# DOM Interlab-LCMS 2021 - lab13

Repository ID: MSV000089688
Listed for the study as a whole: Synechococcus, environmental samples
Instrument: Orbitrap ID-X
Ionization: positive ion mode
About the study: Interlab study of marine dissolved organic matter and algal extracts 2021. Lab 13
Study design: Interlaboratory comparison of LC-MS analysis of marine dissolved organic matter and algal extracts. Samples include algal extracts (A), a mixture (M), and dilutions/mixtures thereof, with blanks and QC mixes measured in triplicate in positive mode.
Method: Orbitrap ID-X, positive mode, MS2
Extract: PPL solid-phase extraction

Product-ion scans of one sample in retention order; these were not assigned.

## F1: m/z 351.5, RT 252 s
351.6 / 8%; 351.5 / 54%; 351.5 / 100%; 351.5 / 13%; 334.5 / 9%;
333.5 / 21%; 320.4 / 7%; 319.4 / 13%; 310.4 / 14%; 302.4 / 6%;
301.4 / 6%; 291.4 / 8%; 274.4 / 6%; 162.2 / 6%

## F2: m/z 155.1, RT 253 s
155.3 / 26%; 132.1 / 10%; 114.2 / 100%; 114.1 / 48%; 99.1 / 17%;
99.1 / 9%; 97.2 / 8%; 95.1 / 19%; 91.0 / 32%; 81.2 / 12%;
79.1 / 10%; 73.1 / 12%; 73.0 / 41%; 67.1 / 11%

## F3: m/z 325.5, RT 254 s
325.5 / 11%; 325.5 / 54%; 325.5 / 42%; 308.4 / 17%; 293.4 / 13%;
278.4 / 16%; 202.3 / 12%; 196.3 / 80%; 179.2 / 69%; 153.3 / 13%;
147.2 / 11%; 137.2 / 46%; 136.2 / 100%; 84.1 / 23%

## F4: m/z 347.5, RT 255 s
347.6 / 5%; 347.5 / 8%; 347.5 / 74%; 347.5 / 6%; 329.5 / 2%;
316.5 / 16%; 315.4 / 100%; 287.4 / 5%; 283.4 / 4%; 255.4 / 8%;
242.3 / 7%; 227.3 / 4%; 213.3 / 3%; 173.5 / 4%

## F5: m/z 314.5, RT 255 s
314.5 / 73%; 314.5 / 11%; 297.4 / 49%; 251.4 / 12%; 240.4 / 42%;
226.4 / 16%; 177.3 / 16%; 175.3 / 12%; 149.2 / 13%; 133.2 / 29%;
131.2 / 18%; 103.1 / 100%; 89.1 / 61%; 87.1 / 29%

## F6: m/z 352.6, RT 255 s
352.6 / 100%; 352.5 / 22%; 352.5 / 10%; 335.5 / 7%; 335.5 / 7%;
334.5 / 5%; 321.5 / 6%; 321.4 / 4%; 320.4 / 3%; 307.4 / 3%;
293.4 / 3%; 292.4 / 4%; 219.3 / 3%; 173.5 / 3%

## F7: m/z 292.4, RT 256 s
292.5 / 5%; 292.5 / 100%; 292.4 / 87%; 292.4 / 68%; 278.4 / 7%;
274.4 / 44%; 260.4 / 5%; 246.4 / 20%; 242.3 / 8%; 232.3 / 6%;
231.3 / 8%; 214.3 / 16%; 186.3 / 7%; 70.1 / 7%

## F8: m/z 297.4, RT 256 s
297.5 / 51%; 297.4 / 33%; 280.4 / 12%; 279.4 / 9%; 177.3 / 9%;
175.3 / 11%; 163.3 / 8%; 133.2 / 22%; 131.2 / 13%; 103.1 / 100%;
89.1 / 61%; 87.1 / 37%; 71.1 / 8%; 59.1 / 13%

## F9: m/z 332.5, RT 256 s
332.6 / 14%; 332.5 / 100%; 332.5 / 21%; 315.4 / 5%; 314.5 / 3%;
301.4 / 3%; 297.4 / 4%; 255.4 / 3%; 191.3 / 3%; 173.5 / 6%;
149.2 / 13%; 99.1 / 3%; 86.2 / 3%; 70.1 / 3%

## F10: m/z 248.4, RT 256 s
232.3 / 14%; 231.4 / 25%; 231.3 / 100%; 217.3 / 36%; 213.3 / 14%;
204.3 / 14%; 203.3 / 28%; 189.3 / 35%; 173.5 / 16%; 172.2 / 18%;
146.8 / 13%; 144.1 / 21%; 126.1 / 25%; 85.0 / 48%

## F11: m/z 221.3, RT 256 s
221.4 / 12%; 221.4 / 48%; 221.4 / 30%; 221.3 / 100%; 221.3 / 60%;
204.3 / 13%; 203.3 / 19%; 203.3 / 18%; 189.3 / 15%; 180.3 / 13%;
177.3 / 18%; 173.5 / 35%; 161.3 / 14%; 120.2 / 37%

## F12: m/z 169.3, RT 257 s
169.3 / 76%; 151.2 / 24%; 141.2 / 26%; 127.2 / 100%; 123.2 / 21%;
109.2 / 34%; 99.1 / 25%; 95.2 / 7%; 95.1 / 7%; 85.1 / 18%;
81.2 / 33%; 79.1 / 6%; 71.1 / 18%; 55.1 / 9%

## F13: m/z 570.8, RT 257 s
570.8 / 11%; 570.8 / 10%; 392.6 / 7%; 211.3 / 7%; 175.3 / 11%;
174.3 / 100%; 173.5 / 27%; 167.2 / 30%; 156.3 / 5%; 142.2 / 23%;
125.2 / 4%; 124.2 / 39%; 111.2 / 4%; 83.1 / 12%

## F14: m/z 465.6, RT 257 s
451.6 / 58%; 450.6 / 47%; 450.6 / 100%; 449.6 / 34%; 449.6 / 55%;
435.6 / 40%; 433.6 / 45%; 433.5 / 38%; 432.6 / 48%; 415.5 / 32%;
294.4 / 59%; 167.2 / 38%; 146.8 / 31%; 136.2 / 38%

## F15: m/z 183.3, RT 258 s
183.3 / 51%; 165.3 / 25%; 155.3 / 21%; 141.2 / 9%; 137.2 / 17%;
127.2 / 17%; 125.2 / 26%; 123.2 / 23%; 99.1 / 100%; 97.2 / 23%;
95.2 / 14%; 93.2 / 11%; 81.2 / 11%; 71.1 / 29%

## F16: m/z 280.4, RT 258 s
264.4 / 8%; 263.4 / 18%; 249.4 / 12%; 249.3 / 10%; 221.3 / 10%;
221.3 / 29%; 207.3 / 12%; 189.2 / 83%; 188.2 / 38%; 137.2 / 15%;
136.2 / 21%; 134.2 / 38%; 120.2 / 100%; 116.2 / 14%

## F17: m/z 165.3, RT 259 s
165.3 / 47%; 165.2 / 51%; 147.2 / 34%; 137.2 / 100%; 123.2 / 37%;
119.2 / 46%; 109.2 / 37%; 109.2 / 17%; 95.2 / 20%; 95.1 / 16%;
93.2 / 12%; 91.1 / 18%; 81.2 / 18%; 67.1 / 36%

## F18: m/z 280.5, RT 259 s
280.5 / 17%; 280.4 / 7%; 280.4 / 66%; 248.3 / 11%; 221.3 / 3%;
220.3 / 32%; 206.3 / 17%; 189.2 / 8%; 188.2 / 100%; 160.2 / 6%;
136.2 / 31%; 134.2 / 3%; 120.2 / 8%; 113.1 / 11%

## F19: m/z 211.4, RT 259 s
200.2 / 35%; 197.3 / 15%; 182.3 / 16%; 173.5 / 24%; 155.1 / 13%;
154.2 / 21%; 144.2 / 13%; 137.2 / 16%; 132.1 / 19%; 129.2 / 21%;
116.2 / 14%; 96.2 / 44%; 81.2 / 13%; 69.1 / 100%

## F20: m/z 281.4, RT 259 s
281.5 / 13%; 281.4 / 87%; 281.4 / 81%; 263.4 / 21%; 249.4 / 15%;
221.3 / 15%; 221.3 / 21%; 189.2 / 72%; 188.2 / 31%; 137.2 / 12%;
136.2 / 18%; 134.2 / 37%; 120.2 / 100%; 116.2 / 13%

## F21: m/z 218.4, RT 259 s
218.4 / 18%; 218.3 / 8%; 183.3 / 100%; 165.3 / 22%; 155.3 / 13%;
141.2 / 7%; 137.2 / 7%; 127.2 / 9%; 125.2 / 6%; 123.2 / 12%;
115.1 / 5%; 99.1 / 47%; 95.2 / 6%; 71.1 / 5%

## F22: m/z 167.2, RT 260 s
167.3 / 5%; 167.2 / 13%; 135.2 / 100%; 125.2 / 5%; 121.1 / 4%;
117.2 / 8%; 108.2 / 16%; 108.2 / 8%; 107.2 / 4%; 107.2 / 30%;
103.1 / 9%; 85.1 / 9%; 85.0 / 39%; 80.1 / 18%

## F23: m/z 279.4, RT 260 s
279.4 / 16%; 279.4 / 36%; 279.4 / 36%; 261.4 / 14%; 248.3 / 11%;
220.3 / 36%; 219.3 / 16%; 219.3 / 11%; 206.3 / 16%; 188.2 / 100%;
147.2 / 40%; 136.2 / 31%; 113.1 / 11%; 111.2 / 15%

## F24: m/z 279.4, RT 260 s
279.4 / 22%; 279.4 / 67%; 279.4 / 100%; 261.4 / 23%; 221.3 / 21%;
220.3 / 28%; 219.3 / 27%; 219.3 / 34%; 191.3 / 14%; 188.2 / 81%;
149.2 / 13%; 147.2 / 92%; 136.2 / 23%; 111.2 / 30%

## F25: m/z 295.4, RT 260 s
295.5 / 9%; 295.5 / 24%; 295.5 / 78%; 295.4 / 25%; 277.4 / 13%;
277.4 / 9%; 263.4 / 8%; 263.4 / 9%; 250.4 / 10%; 162.2 / 56%;
136.2 / 13%; 136.2 / 100%; 134.2 / 27%; 103.1 / 10%

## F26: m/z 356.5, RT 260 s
356.6 / 26%; 356.6 / 100%; 356.5 / 38%; 356.5 / 96%; 356.5 / 35%;
338.5 / 56%; 338.5 / 20%; 321.5 / 36%; 321.4 / 23%; 303.4 / 21%;
278.4 / 24%; 101.2 / 21%; 89.1 / 37%; 88.1 / 26%

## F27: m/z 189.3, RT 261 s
189.3 / 100%; 189.3 / 30%; 189.3 / 4%; 173.5 / 6%; 173.5 / 3%;
166.2 / 2%; 162.2 / 9%; 159.2 / 2%; 156.2 / 4%; 149.2 / 3%;
147.3 / 2%; 145.2 / 4%; 119.2 / 12%; 105.2 / 2%

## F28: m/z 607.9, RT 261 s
607.8 / 7%; 590.9 / 21%; 589.9 / 58%; 465.7 / 6%; 448.7 / 27%;
447.7 / 100%; 350.5 / 27%; 307.4 / 8%; 279.4 / 37%; 196.3 / 26%;
173.5 / 16%; 173.5 / 29%; 167.2 / 7%; 84.1 / 9%

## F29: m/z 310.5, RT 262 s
310.5 / 7%; 310.5 / 100%; 252.4 / 12%; 250.4 / 16%; 208.3 / 7%;
192.3 / 11%; 191.3 / 6%; 190.3 / 3%; 178.3 / 3%; 165.3 / 9%;
160.2 / 4%; 149.2 / 8%; 132.2 / 4%; 88.1 / 31%

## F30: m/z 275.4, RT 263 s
275.4 / 21%; 275.4 / 5%; 258.4 / 16%; 257.4 / 2%; 212.3 / 6%;
198.3 / 9%; 170.3 / 4%; 162.2 / 3%; 144.2 / 27%; 132.2 / 63%;
116.2 / 5%; 86.2 / 100%; 84.1 / 52%; 69.1 / 5%

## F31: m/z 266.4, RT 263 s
266.5 / 6%; 266.4 / 31%; 266.4 / 50%; 266.4 / 17%; 266.4 / 19%;
252.3 / 32%; 248.4 / 100%; 234.3 / 13%; 234.3 / 10%; 216.3 / 7%;
206.3 / 7%; 188.3 / 4%; 174.3 / 3%; 120.2 / 6%

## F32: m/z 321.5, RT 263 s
321.5 / 8%; 321.5 / 27%; 321.5 / 74%; 321.4 / 7%; 304.4 / 9%;
303.4 / 100%; 289.4 / 12%; 289.4 / 5%; 271.4 / 7%; 243.4 / 5%;
230.3 / 12%; 229.3 / 25%; 173.5 / 4%; 138.2 / 10%

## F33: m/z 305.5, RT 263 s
305.5 / 13%; 305.5 / 77%; 305.4 / 8%; 287.4 / 2%; 274.4 / 8%;
273.4 / 100%; 273.4 / 3%; 258.4 / 4%; 255.4 / 7%; 246.4 / 2%;
245.4 / 54%; 245.3 / 2%; 88.2 / 3%; 71.1 / 3%

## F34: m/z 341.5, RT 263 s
341.6 / 18%; 341.5 / 100%; 341.5 / 4%; 326.5 / 3%; 325.5 / 3%;
324.5 / 4%; 324.4 / 4%; 323.5 / 4%; 323.4 / 3%; 309.5 / 3%;
307.4 / 3%; 282.4 / 18%; 195.3 / 4%; 138.2 / 3%

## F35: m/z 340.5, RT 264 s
340.6 / 7%; 340.5 / 100%; 340.5 / 31%; 340.5 / 9%; 340.4 / 4%;
326.5 / 5%; 323.5 / 7%; 322.5 / 6%; 322.4 / 5%; 309.4 / 5%;
282.4 / 22%; 207.3 / 4%; 190.3 / 11%; 173.5 / 8%

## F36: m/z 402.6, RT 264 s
402.6 / 12%; 402.6 / 52%; 402.6 / 16%; 388.6 / 10%; 367.5 / 16%;
367.5 / 13%; 339.4 / 8%; 301.4 / 38%; 240.4 / 10%; 239.4 / 100%;
173.5 / 13%; 133.2 / 25%; 89.1 / 28%; 75.1 / 12%

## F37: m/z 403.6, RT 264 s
403.6 / 100%; 403.6 / 11%; 388.6 / 7%; 369.5 / 7%; 351.5 / 4%;
305.4 / 4%; 302.4 / 4%; 301.4 / 29%; 260.4 / 5%; 240.4 / 6%;
239.4 / 4%; 215.4 / 6%; 129.2 / 6%; 86.2 / 4%

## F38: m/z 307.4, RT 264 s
291.4 / 22%; 277.4 / 17%; 265.4 / 33%; 252.4 / 41%; 250.4 / 52%;
247.4 / 15%; 208.3 / 21%; 192.3 / 36%; 191.3 / 21%; 165.3 / 32%;
160.2 / 17%; 149.2 / 22%; 132.2 / 16%; 88.1 / 100%

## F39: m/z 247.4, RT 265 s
247.4 / 12%; 247.4 / 100%; 247.4 / 27%; 247.3 / 7%; 233.3 / 4%;
229.4 / 48%; 229.3 / 2%; 203.4 / 4%; 201.3 / 29%; 200.3 / 2%;
188.3 / 5%; 187.3 / 4%; 186.3 / 3%; 174.3 / 3%

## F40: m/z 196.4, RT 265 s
196.4 / 100%; 196.3 / 6%; 196.3 / 11%; 182.3 / 23%; 178.3 / 4%;
155.1 / 9%; 136.2 / 5%; 132.1 / 41%; 114.1 / 61%; 109.1 / 4%;
91.0 / 18%; 73.0 / 31%; 71.1 / 8%; 56.1 / 6%

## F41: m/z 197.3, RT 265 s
197.4 / 9%; 197.4 / 10%; 197.3 / 6%; 197.3 / 7%; 197.3 / 100%;
179.3 / 14%; 179.3 / 7%; 173.5 / 5%; 137.2 / 7%; 137.2 / 5%;
137.2 / 7%; 133.2 / 7%; 123.2 / 5%; 114.1 / 5%

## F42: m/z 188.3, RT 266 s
188.3 / 48%; 188.3 / 13%; 188.3 / 27%; 173.5 / 24%; 173.5 / 11%;
160.2 / 7%; 142.3 / 26%; 115.2 / 21%; 99.2 / 12%; 97.2 / 13%;
83.1 / 7%; 74.1 / 100%; 71.2 / 23%; 55.1 / 18%

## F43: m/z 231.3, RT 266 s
231.4 / 3%; 231.3 / 100%; 231.3 / 1%; 231.3 / 1%; 216.3 / 17%;
215.3 / 2%; 203.3 / 3%; 189.3 / 1%; 188.3 / 11%; 187.3 / 2%;
173.5 / 2%; 132.2 / 3%; 106.1 / 1%; 72.2 / 10%

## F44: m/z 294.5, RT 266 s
294.5 / 100%; 294.5 / 90%; 294.4 / 62%; 277.4 / 6%; 276.4 / 7%;
262.4 / 5%; 250.4 / 9%; 206.3 / 11%; 194.3 / 11%; 192.3 / 6%;
177.3 / 20%; 138.3 / 15%; 134.2 / 7%; 120.2 / 21%

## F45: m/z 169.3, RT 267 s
169.3 / 5%; 169.3 / 11%; 169.2 / 49%; 151.2 / 33%; 141.2 / 5%;
127.2 / 5%; 123.2 / 31%; 111.2 / 59%; 109.2 / 100%; 107.2 / 5%;
83.1 / 5%; 81.2 / 19%; 79.1 / 7%; 55.1 / 6%

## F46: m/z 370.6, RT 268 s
370.6 / 100%; 370.6 / 17%; 370.5 / 7%; 370.5 / 5%; 354.5 / 5%;
353.5 / 5%; 353.5 / 5%; 335.4 / 6%; 317.4 / 5%; 310.4 / 4%;
307.4 / 4%; 282.4 / 5%; 173.5 / 6%; 130.2 / 6%

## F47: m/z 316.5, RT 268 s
316.5 / 64%; 316.5 / 32%; 316.5 / 9%; 316.5 / 21%; 242.4 / 9%;
173.5 / 9%; 130.2 / 9%; 123.2 / 22%; 115.2 / 6%; 102.2 / 100%;
84.2 / 6%; 81.2 / 10%; 70.1 / 5%; 62.1 / 5%

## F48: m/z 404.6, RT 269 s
404.6 / 100%; 404.6 / 39%; 404.5 / 13%; 387.5 / 9%; 369.5 / 18%;
351.5 / 8%; 351.5 / 12%; 341.5 / 8%; 323.4 / 8%; 291.4 / 8%;
180.2 / 9%; 173.5 / 15%; 84.1 / 8%; 72.2 / 8%

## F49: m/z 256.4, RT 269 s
256.5 / 5%; 256.5 / 4%; 256.4 / 100%; 256.4 / 12%; 256.4 / 15%;
256.4 / 8%; 256.4 / 6%; 238.4 / 5%; 196.3 / 4%; 196.3 / 4%;
182.3 / 14%; 178.3 / 4%; 114.2 / 6%; 100.2 / 5%

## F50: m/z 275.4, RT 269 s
275.4 / 15%; 258.4 / 16%; 198.3 / 18%; 197.3 / 1%; 170.3 / 6%;
162.2 / 1%; 144.2 / 16%; 138.2 / 1%; 132.2 / 76%; 116.2 / 4%;
86.2 / 2%; 84.1 / 44%; 72.2 / 100%; 56.1 / 2%

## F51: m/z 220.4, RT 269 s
208.3 / 17%; 204.3 / 15%; 204.3 / 100%; 190.3 / 15%; 190.3 / 78%;
178.3 / 14%; 176.3 / 15%; 176.2 / 23%; 175.2 / 33%; 162.3 / 12%;
162.3 / 42%; 147.2 / 13%; 119.2 / 15%; 59.1 / 12%

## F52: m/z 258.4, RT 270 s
258.5 / 4%; 258.4 / 7%; 258.4 / 14%; 258.4 / 56%; 258.4 / 47%;
258.4 / 4%; 198.3 / 100%; 184.3 / 4%; 152.3 / 4%; 144.2 / 6%;
115.2 / 3%; 73.1 / 12%; 59.1 / 11%; 55.1 / 8%

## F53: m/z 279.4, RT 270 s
264.4 / 16%; 263.4 / 56%; 250.4 / 15%; 249.4 / 29%; 232.3 / 8%;
231.3 / 100%; 222.3 / 7%; 221.3 / 9%; 207.3 / 8%; 204.3 / 9%;
203.3 / 28%; 188.3 / 11%; 179.3 / 17%; 173.5 / 10%

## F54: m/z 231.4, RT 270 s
231.4 / 3%; 231.3 / 100%; 231.3 / 3%; 216.3 / 17%; 203.3 / 3%;
188.3 / 10%; 187.3 / 3%; 150.1 / 2%; 132.2 / 10%; 123.2 / 2%;
106.1 / 2%; 93.2 / 2%; 72.2 / 31%; 55.1 / 2%

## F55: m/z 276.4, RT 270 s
276.5 / 22%; 276.4 / 39%; 259.4 / 19%; 199.3 / 20%; 198.3 / 6%;
171.3 / 5%; 145.2 / 11%; 144.2 / 13%; 133.2 / 55%; 132.2 / 63%;
85.1 / 19%; 84.1 / 42%; 73.2 / 43%; 72.2 / 100%

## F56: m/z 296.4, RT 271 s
296.5 / 5%; 296.5 / 22%; 296.4 / 100%; 254.4 / 5%; 250.4 / 28%;
238.3 / 11%; 208.3 / 11%; 192.3 / 11%; 191.3 / 8%; 165.3 / 15%;
149.2 / 15%; 132.2 / 6%; 105.2 / 5%; 74.1 / 8%

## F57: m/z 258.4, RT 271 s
258.5 / 18%; 258.4 / 16%; 258.4 / 33%; 258.4 / 65%; 258.4 / 55%;
258.4 / 8%; 198.3 / 100%; 184.3 / 9%; 116.2 / 12%; 114.2 / 8%;
73.1 / 13%; 69.1 / 10%; 59.1 / 11%; 55.1 / 9%

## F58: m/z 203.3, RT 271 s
203.3 / 6%; 203.3 / 7%; 173.5 / 23%; 146.3 / 44%; 143.3 / 37%;
139.2 / 11%; 111.2 / 4%; 93.2 / 4%; 86.2 / 100%; 85.0 / 5%;
83.2 / 4%; 79.1 / 4%; 55.1 / 6%; 55.1 / 3%

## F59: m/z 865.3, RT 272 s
834.2 / 19%; 649.0 / 24%; 648.0 / 38%; 545.8 / 21%; 544.8 / 41%;
473.7 / 17%; 330.5 / 43%; 253.4 / 18%; 188.3 / 17%; 187.3 / 100%;
173.5 / 44%; 173.5 / 27%; 144.2 / 23%; 142.2 / 33%

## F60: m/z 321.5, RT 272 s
321.5 / 9%; 321.5 / 32%; 321.5 / 100%; 321.4 / 6%; 304.4 / 5%;
303.4 / 23%; 289.4 / 9%; 277.4 / 7%; 271.4 / 26%; 261.4 / 4%;
243.4 / 4%; 229.3 / 4%; 201.3 / 8%; 173.5 / 5%

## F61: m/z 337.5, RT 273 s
337.6 / 31%; 337.5 / 100%; 337.5 / 59%; 320.4 / 8%; 319.5 / 13%;
319.4 / 22%; 305.5 / 12%; 305.4 / 24%; 302.4 / 8%; 287.4 / 17%;
277.4 / 9%; 260.3 / 16%; 221.3 / 7%; 173.5 / 8%

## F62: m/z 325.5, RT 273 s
325.5 / 37%; 325.5 / 100%; 325.5 / 40%; 308.5 / 10%; 308.4 / 17%;
307.5 / 10%; 307.4 / 18%; 293.4 / 22%; 291.4 / 12%; 276.4 / 11%;
265.4 / 15%; 261.4 / 16%; 248.3 / 9%; 196.3 / 11%

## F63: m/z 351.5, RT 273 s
336.5 / 38%; 336.4 / 33%; 335.5 / 46%; 335.5 / 35%; 331.4 / 24%;
321.5 / 100%; 321.4 / 31%; 308.4 / 19%; 303.4 / 49%; 293.4 / 20%;
289.4 / 25%; 276.4 / 23%; 276.4 / 18%; 173.5 / 24%

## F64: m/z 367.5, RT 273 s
367.6 / 36%; 367.6 / 100%; 367.5 / 70%; 367.5 / 12%; 350.5 / 22%;
349.5 / 29%; 335.5 / 23%; 327.4 / 13%; 173.5 / 12%; 111.2 / 15%;
99.1 / 18%; 89.1 / 25%; 87.1 / 37%; 69.1 / 18%

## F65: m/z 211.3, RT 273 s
211.4 / 5%; 211.4 / 9%; 165.3 / 6%; 153.2 / 35%; 151.2 / 100%;
129.1 / 5%; 123.2 / 3%; 115.1 / 4%; 109.2 / 4%; 107.2 / 42%;
105.2 / 4%; 95.1 / 26%; 81.2 / 4%; 81.1 / 9%

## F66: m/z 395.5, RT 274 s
395.6 / 50%; 395.6 / 100%; 395.5 / 44%; 379.5 / 12%; 378.5 / 12%;
378.5 / 12%; 377.5 / 13%; 377.5 / 17%; 363.5 / 8%; 363.5 / 26%;
350.5 / 8%; 349.5 / 10%; 345.5 / 9%; 335.5 / 10%

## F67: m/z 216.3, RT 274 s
216.4 / 13%; 216.4 / 51%; 216.3 / 18%; 216.3 / 76%; 199.3 / 100%;
181.3 / 76%; 163.2 / 80%; 156.2 / 31%; 153.2 / 28%; 135.2 / 70%;
121.2 / 27%; 97.2 / 21%; 93.2 / 26%; 85.1 / 25%

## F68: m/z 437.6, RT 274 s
437.7 / 30%; 437.6 / 100%; 437.6 / 60%; 421.6 / 12%; 420.6 / 18%;
420.5 / 16%; 419.6 / 9%; 419.6 / 24%; 405.5 / 15%; 396.5 / 9%;
221.3 / 8%; 171.3 / 12%; 129.2 / 16%; 84.2 / 17%

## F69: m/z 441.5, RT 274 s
441.5 / 100%; 314.5 / 3%; 313.4 / 7%; 299.4 / 4%; 297.4 / 2%;
286.4 / 3%; 285.4 / 23%; 284.4 / 5%; 283.4 / 37%; 271.4 / 3%;
258.4 / 2%; 253.4 / 3%; 226.3 / 3%; 223.3 / 3%

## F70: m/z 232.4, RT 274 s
232.4 / 100%; 232.4 / 7%; 232.3 / 2%; 232.3 / 2%; 214.4 / 31%;
199.3 / 2%; 186.3 / 29%; 172.3 / 23%; 158.3 / 8%; 158.3 / 12%;
148.3 / 2%; 140.2 / 3%; 134.2 / 8%; 95.2 / 2%

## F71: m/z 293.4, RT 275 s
293.5 / 4%; 293.5 / 11%; 293.4 / 100%; 293.4 / 7%; 276.4 / 5%;
275.4 / 48%; 261.4 / 8%; 247.4 / 5%; 234.3 / 4%; 233.4 / 5%;
191.2 / 7%; 136.2 / 20%; 130.2 / 53%; 70.1 / 10%

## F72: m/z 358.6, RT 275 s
358.6 / 100%; 358.6 / 6%; 358.5 / 6%; 341.6 / 14%; 340.6 / 8%;
323.4 / 5%; 245.4 / 23%; 228.4 / 32%; 227.4 / 14%; 209.4 / 5%;
147.2 / 9%; 132.2 / 7%; 114.2 / 31%; 96.2 / 5%

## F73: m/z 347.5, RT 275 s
347.5 / 19%; 347.5 / 100%; 347.5 / 13%; 329.5 / 4%; 329.4 / 4%;
316.5 / 4%; 315.4 / 46%; 287.4 / 5%; 283.4 / 14%; 255.4 / 6%;
242.3 / 4%; 241.3 / 5%; 228.3 / 5%; 158.2 / 4%

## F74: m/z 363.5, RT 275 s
363.6 / 8%; 363.5 / 56%; 332.5 / 16%; 331.5 / 100%; 316.4 / 3%;
313.4 / 2%; 304.4 / 5%; 303.4 / 37%; 299.4 / 2%; 281.4 / 3%;
271.4 / 3%; 257.3 / 6%; 230.3 / 3%; 229.3 / 6%

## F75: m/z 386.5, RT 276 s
386.6 / 53%; 386.5 / 100%; 369.5 / 54%; 351.5 / 47%; 351.5 / 62%;
333.5 / 29%; 333.4 / 27%; 323.4 / 39%; 305.4 / 31%; 291.4 / 21%;
277.4 / 21%; 217.3 / 19%; 173.5 / 39%; 72.2 / 32%

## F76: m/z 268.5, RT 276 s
268.5 / 100%; 268.4 / 21%; 268.4 / 4%; 268.4 / 10%; 250.4 / 10%;
250.4 / 4%; 236.3 / 5%; 208.3 / 5%; 208.3 / 5%; 194.3 / 10%;
190.3 / 3%; 176.3 / 3%; 168.3 / 43%; 70.1 / 3%

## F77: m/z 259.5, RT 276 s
259.5 / 100%; 242.4 / 77%; 241.4 / 4%; 227.4 / 9%; 209.4 / 1%;
173.1 / 2%; 156.3 / 3%; 146.3 / 47%; 129.2 / 19%; 114.2 / 85%;
97.2 / 4%; 96.2 / 9%; 79.1 / 5%; 69.1 / 25%

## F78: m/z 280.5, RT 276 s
280.5 / 100%; 280.4 / 10%; 280.4 / 2%; 280.4 / 5%; 280.4 / 2%;
262.4 / 2%; 249.4 / 2%; 248.3 / 3%; 220.4 / 2%; 217.3 / 5%;
212.3 / 19%; 199.2 / 3%; 181.3 / 3%; 180.3 / 6%

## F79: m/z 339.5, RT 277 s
339.5 / 23%; 322.4 / 13%; 262.4 / 9%; 202.3 / 8%; 197.3 / 9%;
196.3 / 100%; 180.3 / 7%; 179.2 / 89%; 147.2 / 14%; 144.2 / 15%;
137.2 / 46%; 136.2 / 82%; 119.2 / 14%; 84.1 / 32%

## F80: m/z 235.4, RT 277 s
235.4 / 2%; 235.4 / 2%; 235.4 / 35%; 235.3 / 8%; 235.3 / 2%;
217.3 / 9%; 217.3 / 2%; 203.3 / 100%; 188.3 / 10%; 175.3 / 10%;
173.5 / 1%; 160.3 / 2%; 150.2 / 1%; 146.2 / 8%

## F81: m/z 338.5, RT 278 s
338.6 / 6%; 338.5 / 21%; 322.4 / 13%; 307.4 / 6%; 262.4 / 7%;
202.3 / 8%; 196.3 / 100%; 179.2 / 85%; 147.2 / 13%; 144.2 / 14%;
137.2 / 41%; 136.2 / 75%; 119.2 / 11%; 84.1 / 29%

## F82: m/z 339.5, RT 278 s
339.5 / 25%; 322.4 / 14%; 262.4 / 8%; 202.3 / 8%; 197.3 / 11%;
196.3 / 100%; 180.3 / 10%; 179.2 / 88%; 147.2 / 14%; 144.2 / 15%;
137.2 / 45%; 136.2 / 83%; 119.2 / 13%; 84.1 / 33%

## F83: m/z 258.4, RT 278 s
258.5 / 12%; 258.4 / 46%; 258.4 / 97%; 258.4 / 100%; 258.4 / 21%;
242.4 / 17%; 208.3 / 16%; 198.3 / 11%; 173.5 / 14%; 146.3 / 35%;
138.2 / 15%; 114.2 / 17%; 86.2 / 23%; 69.1 / 14%

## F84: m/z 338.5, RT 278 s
338.6 / 12%; 338.5 / 49%; 338.5 / 12%; 322.4 / 13%; 307.4 / 8%;
262.4 / 9%; 196.3 / 100%; 179.2 / 85%; 147.2 / 14%; 144.2 / 14%;
137.2 / 41%; 136.2 / 74%; 119.2 / 12%; 84.1 / 29%

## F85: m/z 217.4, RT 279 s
217.3 / 25%; 217.3 / 47%; 199.3 / 14%; 177.1 / 34%; 175.3 / 34%;
173.5 / 13%; 157.3 / 19%; 149.2 / 49%; 146.3 / 89%; 121.2 / 53%;
93.2 / 28%; 86.2 / 100%; 85.1 / 15%; 79.1 / 23%

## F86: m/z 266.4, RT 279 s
266.5 / 10%; 266.4 / 26%; 266.4 / 45%; 266.4 / 13%; 252.3 / 8%;
248.4 / 100%; 234.3 / 22%; 234.3 / 6%; 230.3 / 6%; 220.4 / 4%;
216.3 / 11%; 206.3 / 10%; 188.3 / 14%; 117.2 / 4%

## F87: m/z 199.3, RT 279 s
199.3 / 50%; 181.3 / 20%; 163.2 / 60%; 153.2 / 17%; 149.2 / 12%;
135.2 / 100%; 121.2 / 31%; 117.2 / 29%; 107.2 / 18%; 107.2 / 18%;
93.2 / 81%; 91.1 / 31%; 85.1 / 13%; 79.1 / 27%

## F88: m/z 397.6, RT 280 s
397.6 / 21%; 397.6 / 100%; 397.6 / 89%; 397.5 / 19%; 397.5 / 83%;
381.5 / 26%; 380.5 / 35%; 379.5 / 37%; 379.5 / 17%; 365.5 / 30%;
363.5 / 20%; 345.5 / 17%; 320.4 / 19%; 175.2 / 48%

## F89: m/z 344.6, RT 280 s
344.5 / 2%; 328.5 / 9%; 327.5 / 61%; 283.5 / 4%; 239.4 / 4%;
221.4 / 3%; 177.3 / 17%; 134.2 / 3%; 133.2 / 65%; 130.2 / 2%;
107.2 / 2%; 90.2 / 3%; 89.1 / 100%; 87.1 / 3%

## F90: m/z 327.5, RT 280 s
327.5 / 15%; 327.5 / 4%; 327.4 / 3%; 311.5 / 2%; 311.4 / 2%;
283.5 / 2%; 239.4 / 2%; 177.3 / 12%; 173.5 / 3%; 134.2 / 3%;
133.2 / 57%; 90.2 / 2%; 89.1 / 100%; 87.1 / 3%

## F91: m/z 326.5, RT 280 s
326.6 / 23%; 326.5 / 41%; 326.5 / 6%; 326.5 / 19%; 326.4 / 8%;
309.4 / 6%; 308.5 / 4%; 294.4 / 4%; 182.3 / 7%; 177.3 / 16%;
133.2 / 63%; 99.1 / 4%; 89.1 / 100%; 87.1 / 4%
